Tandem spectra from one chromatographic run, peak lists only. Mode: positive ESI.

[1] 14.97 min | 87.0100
20-100%: 84.9579

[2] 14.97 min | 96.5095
0-5%: 77.9940, 78.9975, 88.0002
5-20%: 86.0033, 90.9465, 93.0193
20-100%: 87.0014

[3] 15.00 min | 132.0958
0-5%: 88.9492
5-20%: 78.9943, 83.9493, 85.0106, 87.0014, 88.1032, 90.8994, 90.9438, 97.0030, 98.0082, 99.9450, 100.9413, 100.9865, 101.9440, 106.0144, 106.9362, 108.0055, 111.0191, 111.9663, 112.9646, 114.9589, 115.9616, 116.9724, 117.9451, 119.0303, 119.9440, 120.9614, 121.9659, 122.0191, 126.9742
20-100%: 86.0945, 113.9620, 132.0995

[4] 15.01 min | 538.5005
5-20%: 98.1031, 247.9276, 248.3087, 254.9692, 264.8730, 286.0797, 289.8142, 292.8825, 320.9253, 336.1769, 339.9450, 348.9048, 349.0033, 351.4271, 351.8325, 353.7532, 354.0860, 363.2582, 365.2899, 381.8829, 433.1989, 457.4812, 461.8405, 462.3222, 465.7351, 469.8085, 489.4909, 493.1191, 497.3230, 499.0091, 503.5264, 508.4961, 514.1381, 516.5042
20-100%: 498.4962, 507.4986

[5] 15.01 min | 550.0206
0-5%: 95.0085, 98.9759, 180.0565, 250.9118, 260.0623, 312.9247, 398.8102, 446.1301, 464.8658, 485.8547, 493.2463, 510.0297, 518.7657, 519.0103, 524.7639, 525.2709, 526.8848, 529.5071, 532.4921, 540.0131, 540.4976, 543.4929, 545.9440
5-20%: 115.9559, 117.9582, 133.9681, 517.9844, 526.5057, 527.9961, 537.5086, 539.4931, 550.0153
20-100%: 526.9905, 527.4998, 538.5001, 539.0022

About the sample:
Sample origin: Mus musculus
Acquired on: maXis
Preparation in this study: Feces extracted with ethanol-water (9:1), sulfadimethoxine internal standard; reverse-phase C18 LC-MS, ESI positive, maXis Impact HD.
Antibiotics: none
Time: 11 months
Treatment: high-fat diet
Method: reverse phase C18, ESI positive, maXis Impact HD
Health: NASH, HCC, no IgA
Extract: ethanol-water (9:1)
Strain: C57Bl/6
Material: feces
Genotype: Iga knockout
Project: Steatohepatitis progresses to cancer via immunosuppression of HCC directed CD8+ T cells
